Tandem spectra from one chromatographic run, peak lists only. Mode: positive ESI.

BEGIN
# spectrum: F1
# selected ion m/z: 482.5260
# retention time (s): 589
m/e;I(rel)
82.9230;13.5
89.0376;12.9
92.0782;12.7
101.0457;14.3
148.0987;10.8
150.0918;10.0
167.0624;9.3
176.0525;10.4
176.0943;14.1
194.1110;23.9
222.1072;9.8
222.9710;13.5
223.1016;17.0
223.8684;9.5
230.2341;13.9
240.1190;13.3
254.2696;37.4
258.2704;17.8
261.0850;10.4
274.2599;10.4
287.3005;11.6
291.2972;16.2
309.0436;12.2
319.1160;11.0
337.1031;19.5
338.7822;11.2
339.0164;11.4
361.1790;9.5
374.2436;10.8
408.4404;9.5
427.1140;11.4
441.2762;10.0
462.1125;11.4
480.5474;100.0
480.7450;10.2
482.5266;83.8
END

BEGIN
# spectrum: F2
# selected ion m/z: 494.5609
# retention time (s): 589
m/e;I(rel)
90.9559;5.6
97.0449;7.8
133.0875;5.0
146.9999;7.9
176.0613;5.7
184.8797;7.1
203.8911;5.1
224.0083;6.0
234.9882;7.4
242.8401;7.1
251.0362;6.1
253.0023;8.5
268.2942;5.5
269.2916;6.2
270.3106;19.2
271.3049;7.5
281.1540;6.6
283.2536;9.2
305.1419;6.2
308.1043;7.3
321.1506;7.1
335.9634;5.1
346.7838;5.9
347.2504;7.6
349.3763;8.3
354.2086;7.0
394.9698;6.6
414.3232;6.1
433.6964;6.4
435.7813;5.9
454.1432;6.7
478.5161;6.6
491.1176;5.2
492.5641;6.1
492.5989;5.6
494.5630;100.0
END

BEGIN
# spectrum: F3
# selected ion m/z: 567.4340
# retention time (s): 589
m/e;I(rel)
101.0398;11.1
103.9483;12.1
111.0574;10.3
116.9716;11.9
120.0354;10.1
125.0986;12.5
132.0346;15.1
134.0710;12.7
147.1073;15.1
168.0275;10.9
175.1287;10.1
192.1233;12.5
202.1118;27.2
203.1180;9.7
220.1207;21.9
221.1060;21.5
226.9397;14.3
232.9781;12.5
238.1376;9.7
244.8382;11.7
248.1198;100.0
248.1749;12.7
249.1264;21.5
252.9201;11.7
266.1312;52.1
269.2948;13.5
283.0706;11.3
299.3052;11.5
302.7989;13.5
327.3363;9.7
383.8954;11.1
391.3631;11.5
446.2220;10.1
451.3768;15.1
498.2138;10.9
520.5787;12.5
END

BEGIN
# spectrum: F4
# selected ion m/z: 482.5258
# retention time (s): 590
m/e;I(rel)
93.0404;10.2
97.0801;10.6
106.0099;11.7
106.0457;11.3
107.9161;10.2
121.0841;12.3
123.0280;13.2
131.0688;11.3
133.0646;10.6
134.0034;10.2
149.0839;10.8
151.1410;14.1
158.0857;17.2
166.1088;37.9
176.0938;27.2
194.1077;12.8
195.1111;20.9
200.9439;12.3
203.1225;11.9
203.8514;12.1
215.2495;10.4
222.1018;23.0
223.0482;13.8
227.2663;12.8
239.1326;11.5
240.1141;22.6
242.1270;12.1
242.8359;16.6
255.2798;12.1
258.2767;11.3
267.0745;11.1
300.7938;15.3
337.0940;18.1
374.2209;22.4
480.5470;100.0
482.5254;48.3
END

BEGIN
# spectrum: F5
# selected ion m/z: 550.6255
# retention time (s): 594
m/e;I(rel)
119.9861;12.8
134.0111;10.7
149.0365;16.2
170.8481;11.2
197.0009;13.7
208.8804;7.7
210.9167;14.4
215.0453;9.1
222.1286;8.9
226.9336;13.7
233.1843;13.0
253.0907;8.9
259.0747;13.7
266.1395;11.2
268.2908;8.4
283.1707;8.2
289.8941;10.0
290.1684;7.1
297.1143;8.9
298.3389;9.3
309.2497;9.8
346.7835;9.1
355.2418;8.7
357.1327;13.4
371.1529;11.6
407.1676;9.3
433.1498;9.1
438.0706;7.7
458.3040;13.0
472.4081;10.9
478.3592;10.5
508.5296;9.6
529.3188;9.3
547.3619;8.2
548.3949;7.7
550.6296;100.0
END

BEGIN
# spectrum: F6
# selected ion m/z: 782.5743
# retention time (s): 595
m/e;I(rel)
47.0463;7.6
96.0699;8.1
146.9686;7.7
163.8657;6.9
184.0633;100.0
185.0632;7.7
192.0267;8.4
194.9895;10.4
216.9063;8.7
227.8929;7.3
277.9528;7.7
283.1706;8.9
313.2549;8.4
331.0510;7.8
332.9491;8.9
338.2625;8.1
339.8695;7.1
342.2927;7.0
358.7498;6.7
363.2749;7.8
389.2986;28.3
390.3173;6.9
391.3155;8.4
577.5065;8.0
578.5453;7.1
585.6292;8.5
599.4976;7.3
600.5010;8.2
622.5380;9.5
625.5325;8.9
639.6570;8.0
723.4736;12.4
723.5137;9.3
724.4927;10.6
770.3708;9.1
778.5680;8.4
END

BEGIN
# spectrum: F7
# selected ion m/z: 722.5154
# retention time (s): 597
m/e;I(rel)
87.0247;8.9
135.0997;9.1
161.9981;10.0
162.0360;8.8
184.0627;100.0
185.0653;17.9
187.0701;10.5
196.8532;9.1
203.1179;12.1
203.1848;12.5
226.9367;10.9
229.1463;14.2
261.1603;24.9
308.2349;9.3
319.8658;11.1
342.7750;9.6
349.2611;10.0
354.8973;10.0
359.2960;8.8
361.2774;8.8
364.2654;10.7
369.0802;12.6
371.7776;8.6
389.2188;10.9
438.7701;10.7
454.8424;11.4
486.3886;8.6
493.3271;9.3
522.2679;8.6
553.2427;10.4
579.5208;8.9
581.4807;9.1
596.0185;9.3
605.5785;9.3
719.6102;11.8
720.5794;35.1
END

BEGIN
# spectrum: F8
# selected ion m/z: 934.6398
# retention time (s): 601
m/e;I(rel)
149.0461;11.5
175.0759;14.0
415.1698;48.2
416.1660;32.0
471.2356;81.6
472.2347;32.6
489.2466;20.0
527.2980;100.0
528.3024;31.4
529.2983;21.3
539.8994;12.5
581.2382;57.9
582.2421;13.8
582.3050;11.5
583.3614;42.7
584.3593;14.4
585.3695;18.4
619.2868;17.2
637.2994;76.1
638.3050;21.7
639.3017;20.2
639.4346;17.0
640.4338;17.8
675.3442;24.7
693.3657;74.5
694.3675;51.4
695.3759;17.8
731.4022;42.9
732.4086;21.7
733.4249;14.8
749.4273;89.3
750.4295;35.6
751.1042;12.3
794.6120;11.7
806.4886;27.9
934.6291;15.6
END

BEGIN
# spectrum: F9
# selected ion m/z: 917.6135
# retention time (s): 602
m/e;I(rel)
99.0213;24.9
115.0954;26.1
157.1087;22.2
188.0121;26.1
205.1050;25.7
210.0458;21.8
259.1580;23.4
263.9484;23.0
330.2090;23.4
415.1694;81.0
416.1724;41.2
436.8234;24.1
471.2336;61.1
472.2383;40.5
524.2089;21.4
527.2979;100.0
528.2993;61.9
563.2171;39.7
564.2261;29.6
581.2360;21.0
582.2411;22.2
583.3596;25.7
616.4378;24.5
619.2925;37.0
637.3042;55.3
639.4207;28.8
654.8397;23.0
675.3504;32.3
676.3424;28.0
693.3633;35.4
694.3625;31.5
731.4144;28.8
732.4223;24.5
749.4307;42.4
871.2443;23.4
900.6984;22.2
END

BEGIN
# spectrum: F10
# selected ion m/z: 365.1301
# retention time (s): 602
m/e;I(rel)
107.9450;46.3
121.0425;97.0
182.8831;76.1
184.8778;100.0
196.9870;56.7
205.8459;47.8
214.0814;61.2
225.0836;35.8
281.1672;53.7
283.1642;59.7
287.1658;44.8
296.1489;53.7
304.1529;70.2
306.1567;91.1
310.0929;65.7
321.1363;71.6
350.3281;52.2
363.1956;47.8
END

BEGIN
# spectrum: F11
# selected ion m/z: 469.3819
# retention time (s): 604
m/e;I(rel)
60.9748;10.8
82.0418;7.5
134.9866;9.2
152.9774;7.3
162.0362;8.7
162.9739;11.0
164.9086;10.4
173.0382;15.8
180.1020;7.7
184.8779;5.4
195.9729;7.5
198.9510;9.4
204.0532;9.2
212.0302;7.1
216.9081;8.1
238.1010;10.8
242.0592;10.2
268.0861;8.1
284.9068;10.8
315.2537;6.7
355.0850;8.5
356.1047;10.0
357.0694;14.2
376.1606;9.6
385.1705;8.1
392.3001;6.2
409.1403;14.0
410.1623;6.3
413.2642;8.1
465.1093;6.0
466.5343;24.0
467.3629;7.5
467.5365;6.0
469.3818;100.0
END

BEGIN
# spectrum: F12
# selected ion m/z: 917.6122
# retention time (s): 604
m/e;I(rel)
140.0574;45.5
185.9788;34.7
253.1702;48.8
301.2135;42.1
302.8753;53.7
398.4785;45.5
415.1737;100.0
432.0300;51.2
459.8254;34.7
460.6826;41.3
471.2325;52.1
511.9207;36.4
527.3039;55.4
527.4096;36.4
528.3048;40.5
557.8351;37.2
563.2477;46.3
576.7692;45.5
577.6002;52.9
581.2571;77.7
587.1949;43.8
604.3959;35.5
638.2764;42.1
647.8899;44.6
649.4290;49.6
660.8111;36.4
740.2490;45.5
741.5693;35.5
744.7721;35.5
769.4758;45.5
772.5147;41.3
784.4619;48.8
851.6881;42.1
878.4719;36.4
914.5519;36.4
915.5682;52.1
END

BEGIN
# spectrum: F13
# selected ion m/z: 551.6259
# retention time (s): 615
m/e;I(rel)
82.9284;27.3
130.0794;24.1
132.9752;23.6
133.0710;31.9
134.9865;44.4
149.0147;25.5
152.9010;32.4
167.0317;24.1
172.1057;25.9
180.1658;22.7
184.8795;38.0
190.0074;22.7
219.9092;26.4
224.0083;26.4
230.9827;23.6
247.9682;22.7
258.8062;23.6
259.1229;26.4
277.9166;28.7
280.1648;32.8
285.8132;22.2
288.9440;27.3
293.0882;25.9
299.2989;23.1
308.8201;29.6
309.2010;25.0
311.3335;30.1
344.9796;24.1
358.7615;24.1
361.0092;28.2
382.0125;30.1
391.2098;23.6
493.0976;25.9
505.3923;23.1
508.5255;27.8
551.6285;100.0
END

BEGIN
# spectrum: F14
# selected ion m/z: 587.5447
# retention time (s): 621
m/e;I(rel)
83.0335;9.5
90.9597;9.2
96.9019;6.6
100.9099;9.2
108.0731;8.2
115.0571;7.5
119.9578;6.9
123.0258;11.0
124.0667;6.6
132.9729;9.7
137.1153;9.2
169.0961;7.8
184.8795;11.1
185.0660;7.0
190.0060;7.6
200.8367;7.5
213.1169;6.4
217.0705;6.9
226.9367;8.1
227.9471;6.7
259.0012;7.2
278.0790;7.0
297.2070;8.1
302.8438;7.8
313.1989;9.4
315.1404;8.9
365.1380;8.9
380.0024;6.9
414.1006;6.4
425.3657;7.3
441.2939;23.4
442.2987;13.9
452.1414;7.5
470.3367;7.6
519.3837;7.8
587.5460;100.0
END

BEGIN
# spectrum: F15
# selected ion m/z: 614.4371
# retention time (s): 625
m/e;I(rel)
132.9728;16.1
133.0646;12.0
147.0047;10.4
156.0341;12.8
175.0155;10.7
177.0571;11.5
187.1353;13.9
195.0665;13.0
197.0791;12.6
207.8560;10.4
208.9064;13.0
212.0386;13.0
216.9084;14.8
230.2098;17.4
233.0114;14.6
242.8483;11.3
243.9462;12.2
277.1052;11.3
278.1207;13.5
292.9656;12.6
298.6963;14.3
301.9692;11.3
305.0585;13.3
310.3076;18.0
311.3229;10.9
327.3254;12.4
372.1870;10.7
382.8560;11.3
390.1902;12.2
405.0926;11.3
426.1122;13.5
438.0999;13.3
502.3141;51.3
520.1252;10.2
553.3502;11.1
614.4349;100.0
END

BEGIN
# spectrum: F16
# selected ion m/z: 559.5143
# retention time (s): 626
m/e;I(rel)
131.0563;8.1
140.8844;8.3
158.9507;21.5
173.2238;11.2
176.0533;11.8
184.8794;11.4
189.0357;8.5
195.1192;8.9
210.0371;11.4
214.9463;9.5
216.8274;13.6
217.0675;9.1
218.9167;8.7
226.9516;22.7
242.8421;8.5
244.8319;8.5
280.2446;9.5
284.8058;8.3
290.9242;9.5
292.6833;9.5
298.9987;10.1
302.0003;9.1
303.1103;12.0
338.0910;10.3
338.8042;14.5
339.1446;9.5
344.1824;8.9
352.7807;8.3
405.1846;13.2
419.2216;9.5
423.1096;8.1
439.1949;11.4
459.3262;8.5
492.1224;8.5
554.5994;7.8
559.5116;100.0
END

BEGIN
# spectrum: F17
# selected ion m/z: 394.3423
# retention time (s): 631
m/e;I(rel)
134.0041;10.1
134.0834;45.4
134.9817;6.6
135.0827;6.5
143.0589;6.8
166.0796;3.8
184.8793;13.0
184.9685;8.6
185.0199;7.2
185.8748;9.2
188.0228;7.2
189.0055;7.7
225.0596;9.7
226.9374;7.4
230.1282;7.1
234.0198;8.3
240.9897;4.4
241.0298;8.6
242.8295;6.5
263.1801;6.8
268.2907;5.1
294.1303;7.4
312.6887;10.3
322.2334;8.3
323.2564;18.1
324.2476;7.8
348.2213;4.1
350.1307;4.8
355.2416;8.0
361.8100;6.5
374.8770;9.2
379.7657;3.6
380.2540;3.6
390.6748;5.0
392.3072;7.8
394.3420;100.0
END

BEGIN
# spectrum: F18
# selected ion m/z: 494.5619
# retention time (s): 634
m/e;I(rel)
89.9763;12.2
111.9371;12.4
162.0335;8.9
164.9901;11.3
173.1165;10.8
176.0531;10.6
184.0128;9.1
184.8791;10.2
185.8783;12.1
216.9153;7.4
216.9855;11.9
226.9427;9.1
227.1884;10.4
230.9796;8.5
233.0206;11.1
242.2693;14.1
242.8417;10.6
244.8258;11.1
255.2715;9.8
258.1317;10.0
269.2948;8.3
270.3038;12.6
298.0851;11.5
299.3495;10.8
301.1959;11.1
313.1848;8.5
321.9206;10.2
329.0325;10.4
329.1407;7.4
336.3570;9.8
338.1496;8.2
345.1679;10.9
369.1605;8.2
381.9465;8.0
492.2769;11.5
494.5599;100.0
END

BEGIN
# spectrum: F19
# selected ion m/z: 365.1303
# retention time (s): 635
m/e;I(rel)
88.0702;76.2
112.0906;85.7
138.8926;81.0
158.9456;77.8
162.0410;100.0
176.0611;41.3
195.9615;88.9
213.1022;61.9
218.0703;79.3
228.9445;79.3
237.2088;65.1
238.0300;81.0
240.1203;71.4
251.1210;93.7
258.1316;98.4
262.1009;60.3
264.1163;85.7
264.9667;81.0
269.8626;55.6
282.3116;46.0
283.0972;96.8
287.1219;50.8
287.1994;55.6
290.2734;85.7
297.0903;63.5
319.1123;90.5
349.3166;38.1
END

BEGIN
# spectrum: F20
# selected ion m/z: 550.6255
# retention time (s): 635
m/e;I(rel)
89.0395;12.0
137.0431;10.0
142.9258;12.0
146.9974;11.3
158.9568;11.1
162.0408;12.2
162.9356;16.6
170.1395;18.6
170.9599;15.1
174.0541;12.0
177.1020;12.0
184.8750;11.3
190.0072;13.1
195.0914;10.9
198.8525;10.0
200.1357;12.0
206.0427;10.4
242.2723;10.6
247.9743;15.7
254.2781;10.0
259.0907;11.3
266.2562;12.4
290.9658;12.4
328.0306;10.9
336.2000;14.6
344.7762;11.5
355.0769;11.5
357.1402;10.2
363.1579;12.0
365.1834;11.5
475.2989;10.4
484.7500;10.9
492.5526;12.2
532.5618;13.5
548.4414;11.7
550.6243;100.0
END

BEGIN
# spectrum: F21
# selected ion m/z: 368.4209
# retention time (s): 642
m/e;I(rel)
84.0605;8.7
120.9727;11.3
120.9902;5.4
147.0002;7.2
176.0457;8.9
184.8825;9.3
195.9564;6.5
213.1056;8.1
215.0224;9.8
217.0620;6.3
226.2428;12.6
229.0895;9.1
230.1288;5.6
241.0058;7.4
266.1044;6.1
266.1530;7.4
268.1970;6.9
281.1477;5.9
282.3114;17.2
283.3119;11.5
284.2831;5.7
293.1567;10.6
307.1529;8.0
314.2135;10.2
324.3272;9.1
325.3282;14.4
344.2051;8.0
350.1204;10.9
360.9380;10.6
368.4213;100.0
END

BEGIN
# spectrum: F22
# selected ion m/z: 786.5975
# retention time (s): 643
m/e;I(rel)
70.9351;12.5
86.0759;12.7
123.0834;11.3
124.0647;12.9
124.9854;10.6
134.9881;12.3
157.1090;10.4
158.9535;10.6
167.9633;13.4
176.9278;11.3
183.7866;14.2
184.0623;100.0
185.0663;25.5
207.9906;10.9
216.9068;10.4
233.0179;16.3
254.9954;11.9
257.9022;13.6
271.0369;11.9
290.9383;10.4
323.2922;12.9
324.7953;12.1
382.8178;10.9
413.2442;11.1
413.9840;12.7
445.9414;10.6
457.3182;14.6
528.5107;12.1
584.7219;12.1
588.1157;10.6
599.4946;11.3
603.5950;10.6
605.5476;12.5
613.5551;11.1
770.5660;10.6
786.6045;16.3
END

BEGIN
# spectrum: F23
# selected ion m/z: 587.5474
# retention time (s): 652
m/e;I(rel)
80.9256;6.6
106.9475;7.5
124.0756;8.2
134.9958;7.9
138.9044;7.5
148.9250;10.5
161.0809;8.4
171.9832;7.9
176.0529;9.2
184.8790;16.7
188.1021;6.6
190.0101;10.9
216.9101;13.0
218.9168;7.3
226.9480;8.1
281.2374;9.2
283.0104;6.3
283.2914;6.3
286.9066;6.3
291.2329;6.9
305.0656;9.2
306.1881;6.8
314.2976;6.5
335.9780;7.3
336.0181;6.3
337.9669;6.8
346.7801;8.2
357.1894;6.8
358.3776;8.2
375.9174;8.5
402.8792;7.6
413.0658;7.8
558.5251;7.5
585.3654;7.6
585.5145;6.8
587.5436;100.0
END

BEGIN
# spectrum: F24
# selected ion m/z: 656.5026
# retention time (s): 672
m/e;I(rel)
97.0819;10.5
121.0466;9.2
125.0672;9.1
131.0150;8.6
132.9703;8.8
151.0649;11.3
163.0699;8.9
177.1547;8.8
179.0589;8.9
189.0326;9.6
197.0651;27.4
207.0569;9.6
208.8791;10.9
218.9133;16.9
219.1693;9.9
225.0667;100.0
226.0759;23.0
233.0079;8.3
235.9150;8.6
243.2197;11.3
244.9724;10.4
247.9696;11.5
284.8051;8.6
294.9726;9.6
295.1297;8.9
311.1750;9.2
352.7950;9.1
353.9384;8.6
437.2049;10.4
450.8521;8.9
455.1721;8.8
468.3245;9.4
494.7179;10.4
532.3867;8.9
601.4261;9.7
656.4942;9.4
END

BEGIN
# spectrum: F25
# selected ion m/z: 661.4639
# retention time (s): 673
m/e;I(rel)
65.0643;9.6
107.9490;10.5
125.0651;9.9
146.9998;12.4
156.1681;9.3
158.9507;17.7
161.0428;8.9
162.9863;10.8
166.9082;8.9
178.8897;12.8
192.0239;8.9
198.0794;13.6
206.8767;16.7
207.0526;14.8
216.9121;8.9
225.0676;44.3
226.0693;9.4
242.2753;10.4
256.2536;9.6
263.0350;12.3
293.2104;8.8
310.8423;10.4
312.1686;9.1
322.9662;9.1
330.0137;8.9
397.2087;9.3
489.3155;10.7
549.3411;11.2
550.3355;8.8
557.1440;11.6
601.4482;16.7
601.5000;11.5
602.4625;14.5
658.4955;9.1
659.4922;9.1
661.4659;100.0
END

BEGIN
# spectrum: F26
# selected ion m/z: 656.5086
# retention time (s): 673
m/e;I(rel)
82.9283;5.8
107.0688;5.4
109.0820;5.1
125.9672;5.1
132.9721;4.6
160.0201;4.8
162.9863;4.6
179.0593;17.9
187.0128;4.8
197.0681;8.1
205.0991;4.6
206.0968;4.4
207.0545;18.5
208.0651;5.4
216.9100;8.7
218.9067;4.1
220.0799;4.5
224.9373;5.0
225.0639;100.0
226.0710;8.7
243.0779;7.1
244.0764;4.3
245.1180;4.3
249.1244;5.2
256.2250;4.1
256.8109;5.5
264.1159;11.0
300.8921;4.6
305.1659;4.6
340.9993;5.8
352.8985;4.6
388.8106;4.2
392.8861;4.5
398.8428;4.3
546.3683;4.9
547.3731;4.4
END

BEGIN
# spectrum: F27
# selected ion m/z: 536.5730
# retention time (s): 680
m/e;I(rel)
80.9266;1.8
85.8950;1.6
90.9558;1.7
98.0876;1.6
102.0755;1.5
107.9501;1.6
147.0513;2.0
149.0311;2.6
152.0930;1.8
167.0431;2.8
168.0324;1.5
208.8831;2.5
210.1147;1.5
224.0496;1.7
227.0262;1.5
239.0849;1.8
254.8107;1.6
254.9409;1.6
256.2503;1.6
270.3102;2.9
271.0131;1.8
281.0395;2.3
281.2886;3.4
282.2694;16.9
283.2731;2.5
284.2880;12.5
285.2892;4.3
299.0545;6.8
300.0531;5.7
301.0591;2.0
345.9693;2.6
375.9284;1.6
415.0308;3.0
492.5434;1.7
533.2773;1.9
536.5735;100.0
END

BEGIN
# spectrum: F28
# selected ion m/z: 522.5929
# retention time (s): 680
m/e;I(rel)
80.9270;11.5
103.9940;11.1
124.0753;12.1
126.0899;11.1
131.0834;10.9
148.9174;9.9
162.0443;12.8
169.1269;11.7
172.9777;13.0
175.0273;14.4
176.0531;14.0
195.0523;12.1
204.0498;9.7
209.0699;11.9
212.0267;13.4
217.9204;9.9
226.2438;10.3
234.0167;15.6
251.0389;14.4
256.2533;18.1
260.9530;12.3
268.2916;36.2
270.3132;10.1
282.3044;17.7
283.3106;16.1
286.3040;9.9
385.1696;12.8
404.2922;10.9
431.4507;10.7
460.1525;10.5
492.5363;11.9
506.5217;15.8
519.3450;16.1
520.5732;38.7
520.6129;15.4
522.5909;100.0
END

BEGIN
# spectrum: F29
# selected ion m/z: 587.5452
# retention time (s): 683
m/e;I(rel)
90.9566;15.0
104.9825;14.1
146.9924;13.5
150.9965;15.0
161.0099;11.4
162.9811;14.4
176.0535;15.9
177.0595;14.6
183.0509;11.7
201.1634;12.8
208.8816;12.3
211.0493;11.7
211.9890;13.0
214.9897;11.7
216.9142;11.2
218.9135;14.4
231.0065;11.4
248.9894;11.0
257.2314;10.8
264.0095;16.1
284.2688;10.3
297.2237;12.1
298.0193;15.5
302.2383;13.9
304.7283;10.5
327.2206;14.6
329.1005;10.5
355.9461;14.4
357.8728;11.0
371.2215;13.2
443.8643;11.0
458.1121;13.0
472.7188;11.9
480.4697;10.5
493.5825;13.5
587.5444;100.0
END

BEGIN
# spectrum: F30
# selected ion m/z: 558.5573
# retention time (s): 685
m/e;I(rel)
73.8893;13.3
90.9580;14.2
134.9859;16.4
158.9512;22.2
159.0287;15.0
162.0350;14.7
197.0656;15.9
216.9144;27.8
218.9084;20.0
226.9436;14.0
254.8116;11.6
264.8477;13.3
264.9642;12.1
284.8332;13.3
286.7758;14.5
299.1300;12.3
304.0219;14.5
307.2122;16.2
307.9235;11.6
312.1449;14.2
322.7993;11.6
352.8898;29.7
355.1453;12.1
363.9924;12.3
374.0088;18.6
387.3275;11.8
394.8323;13.8
422.9428;13.5
425.8505;12.6
438.5337;12.1
444.3687;12.3
481.4088;12.1
502.1227;14.7
556.2099;15.0
556.8173;15.0
558.5590;100.0
END

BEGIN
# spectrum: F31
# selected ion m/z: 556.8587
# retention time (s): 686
m/e;I(rel)
89.0997;24.3
90.9561;28.1
133.0717;35.2
158.9510;27.1
180.1155;27.6
190.0022;26.7
195.0919;24.3
206.8844;24.8
216.9153;89.5
226.9395;100.0
227.9536;30.5
231.0707;27.1
233.0210;26.7
234.0189;31.4
241.0861;27.6
242.2358;27.1
270.8734;24.3
278.1923;32.9
298.9615;23.8
299.1162;30.5
318.7617;24.3
324.9423;29.1
328.0315;24.3
352.8914;40.0
362.9236;27.1
371.8398;30.0
386.9950;25.7
389.1921;33.3
391.2852;34.8
429.1099;37.6
463.9015;26.7
481.3303;25.7
491.2727;28.1
535.3561;25.2
537.4280;25.7
554.4274;27.1
END

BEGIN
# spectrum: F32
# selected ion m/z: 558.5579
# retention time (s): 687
m/e;I(rel)
74.0741;64.7
80.9309;59.8
87.9586;50.8
97.0823;47.5
120.9750;43.4
146.9955;58.2
148.9714;41.8
158.9575;82.0
162.0344;52.4
162.9818;41.0
176.0590;61.5
185.0205;46.7
210.0406;56.5
216.9112;68.0
217.0793;40.2
226.9472;57.4
229.1348;39.4
231.0920;39.4
233.0272;48.4
254.9958;53.3
256.1559;59.0
264.9578;43.4
265.1812;41.0
283.2586;45.9
305.0906;42.6
308.2900;43.4
309.2786;43.4
341.1032;41.0
357.1901;48.4
364.1823;40.2
377.9909;40.2
411.3796;58.2
433.0973;50.0
441.2816;41.0
459.3061;41.0
558.5571;100.0
END

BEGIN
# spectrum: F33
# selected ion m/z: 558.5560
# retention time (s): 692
m/e;I(rel)
113.1163;12.2
140.8893;17.2
162.9949;11.8
175.1184;13.5
193.9799;11.4
206.8830;12.2
206.9059;13.7
207.0832;15.0
215.1974;10.7
216.9115;29.8
218.9138;24.0
220.9485;15.2
226.9399;44.2
231.0193;10.3
233.0165;11.6
245.9411;11.4
260.8061;10.7
272.2689;10.3
277.9635;16.1
284.9036;15.7
288.9377;10.7
302.1840;12.9
303.1939;10.9
305.9382;10.9
306.9405;11.8
312.0280;15.7
352.1469;10.3
359.9529;12.4
362.9160;17.2
381.8888;12.2
389.1214;10.7
394.2439;12.7
420.7909;12.4
511.3679;10.3
527.2776;14.4
558.5582;100.0
END

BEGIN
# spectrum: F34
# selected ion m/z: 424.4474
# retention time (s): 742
m/e;I(rel)
74.9355;9.4
88.0573;18.6
97.0486;9.5
102.0737;7.5
103.9950;9.4
123.0259;5.7
134.9691;8.5
139.0943;8.7
158.1722;8.9
162.0387;16.2
171.0017;8.5
195.9617;11.1
200.1900;27.1
200.2119;11.9
217.0003;8.5
228.2195;17.1
229.0020;12.2
230.1948;6.7
242.1921;6.5
242.2818;7.9
256.2603;10.6
257.2734;8.5
279.1942;8.4
284.2861;9.9
293.1053;9.4
295.2159;12.9
299.1055;8.7
323.0096;6.4
347.7323;6.4
355.1672;7.2
365.1952;7.4
369.0308;7.2
407.2964;9.0
411.1571;9.9
424.4468;100.0
END

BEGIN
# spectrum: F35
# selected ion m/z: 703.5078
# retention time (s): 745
m/e;I(rel)
86.9856;9.1
117.0789;8.7
119.0708;8.9
132.9749;9.4
158.9494;10.7
162.9785;8.5
175.1178;8.3
181.0418;9.8
184.0718;12.6
208.8801;10.7
216.9094;10.8
217.9203;8.2
223.9424;11.0
226.9415;23.8
229.9410;8.2
245.9994;9.9
253.0571;11.4
257.9908;8.7
284.8992;11.2
293.8539;9.4
300.3093;10.3
311.8874;8.2
312.9697;8.7
330.8916;11.9
338.9610;8.5
346.9090;10.7
362.9412;9.1
363.1647;10.7
367.1344;10.1
369.7635;11.4
385.0446;10.5
484.7013;9.4
591.3810;16.2
592.3804;19.0
602.1823;10.5
703.5074;100.0
END

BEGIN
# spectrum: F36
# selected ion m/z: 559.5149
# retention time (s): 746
m/e;I(rel)
66.9512;13.1
104.0090;9.9
134.9886;10.5
146.9997;11.2
148.9028;12.0
158.9499;32.3
162.0382;25.1
163.9877;10.8
165.0741;12.9
176.0557;13.3
189.0496;12.7
204.1179;12.9
218.9333;10.5
226.9464;24.0
229.0255;10.8
232.8897;9.3
232.9443;10.3
239.0553;11.4
254.8159;13.5
256.1580;12.9
261.1714;9.9
295.8907;13.9
298.0194;16.9
318.8812;10.1
352.8848;17.5
358.9454;10.8
359.1639;10.3
363.0511;9.7
374.9422;14.8
380.3081;11.2
384.1363;11.8
404.0284;9.9
413.2792;14.3
430.1508;12.7
515.3614;9.7
559.5129;100.0
END

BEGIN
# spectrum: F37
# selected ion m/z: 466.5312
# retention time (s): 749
m/e;I(rel)
80.9271;9.8
87.9546;8.2
97.0468;11.0
106.0508;7.9
134.9876;9.3
141.0024;8.4
149.0438;4.7
154.1449;9.2
162.9924;10.1
176.0517;7.8
195.1192;5.1
200.0599;6.8
204.9086;4.0
213.0036;5.8
214.2415;7.8
216.0669;8.6
218.1027;8.7
242.2662;6.1
245.1089;7.3
264.8383;8.1
270.3130;7.0
270.9644;5.0
273.9900;8.9
282.9735;6.1
284.3228;5.4
304.1183;4.8
309.0821;7.6
341.2015;6.4
353.0347;7.8
355.0508;8.1
372.1917;7.2
390.1134;9.6
431.2902;11.2
464.2474;9.3
464.4830;6.1
466.5298;100.0
END

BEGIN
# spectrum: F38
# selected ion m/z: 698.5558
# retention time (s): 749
m/e;I(rel)
118.0794;15.3
149.0462;17.8
152.9477;12.0
153.0362;13.0
153.0805;13.4
162.9813;17.6
163.0636;26.2
178.1089;12.8
181.0367;33.3
182.0429;15.3
200.9382;20.3
207.0582;24.7
209.0696;44.9
211.0901;13.8
218.9049;12.2
225.0705;14.7
226.9397;28.7
230.9719;12.6
233.0144;20.8
238.8959;12.8
253.0627;100.0
254.1007;13.2
259.9330;13.8
266.8405;13.2
270.9709;13.2
281.1306;15.5
283.0973;13.8
298.9584;13.4
309.1215;18.9
345.1456;17.2
349.9115;12.6
372.1687;20.1
438.1332;12.8
497.8765;12.8
560.4883;12.4
561.5121;14.5
END

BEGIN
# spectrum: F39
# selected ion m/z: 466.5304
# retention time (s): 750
m/e;I(rel)
80.9270;15.3
120.9746;7.1
133.0759;7.5
133.9993;6.6
134.9899;8.3
140.8866;4.5
174.0409;5.6
176.0531;6.0
184.8820;6.3
196.1145;6.4
196.9757;6.6
203.0203;7.2
213.0905;5.8
214.2442;5.9
218.1054;5.1
221.0484;6.0
240.2588;5.2
242.2700;11.7
242.2938;6.2
243.2820;6.3
245.2051;6.3
254.2877;6.2
277.0586;6.7
286.1423;5.6
293.1525;5.7
294.9183;5.3
297.2033;5.9
312.0351;6.2
321.1396;6.5
331.1053;4.7
337.0899;4.7
361.1636;7.3
440.3326;4.0
463.3308;4.6
464.9454;5.0
466.5296;100.0
END

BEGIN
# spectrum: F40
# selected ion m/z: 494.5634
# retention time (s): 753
m/e;I(rel)
80.9307;2.8
90.9591;6.7
97.0762;2.3
107.9533;2.8
122.9663;2.5
158.1421;2.9
160.0228;2.9
162.0360;3.3
162.0816;2.4
162.9866;2.6
163.0397;2.3
177.0598;3.3
181.9554;2.6
191.0886;3.3
240.2596;3.3
242.2784;7.2
243.2791;2.3
254.2771;7.0
258.2627;2.9
259.1068;3.1
270.3144;2.3
272.2619;3.5
282.3158;2.9
321.9027;2.5
337.9814;2.7
366.1339;2.8
381.1620;2.9
409.4455;2.9
418.1193;2.7
429.2820;3.4
434.0234;3.9
474.7921;2.2
490.0695;2.2
491.5493;3.9
492.2327;2.6
494.5628;100.0
END

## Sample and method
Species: Homo sapiens
Instrument: maXis
Study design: Cross-sectional and some longitudinal sputum samples from adult patients were profiled by untargeted LC-MS/MS to relate sputum metabolome to disease severity and microbiome. Samples were extracted with ethyl acetate/methanol and with ethanol.
Preparation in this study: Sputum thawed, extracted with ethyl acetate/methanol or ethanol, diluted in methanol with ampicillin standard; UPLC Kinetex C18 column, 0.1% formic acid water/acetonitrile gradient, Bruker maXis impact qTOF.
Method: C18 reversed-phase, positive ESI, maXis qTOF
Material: sputum
Dataset: Cross Sectional CF Sputum Samples
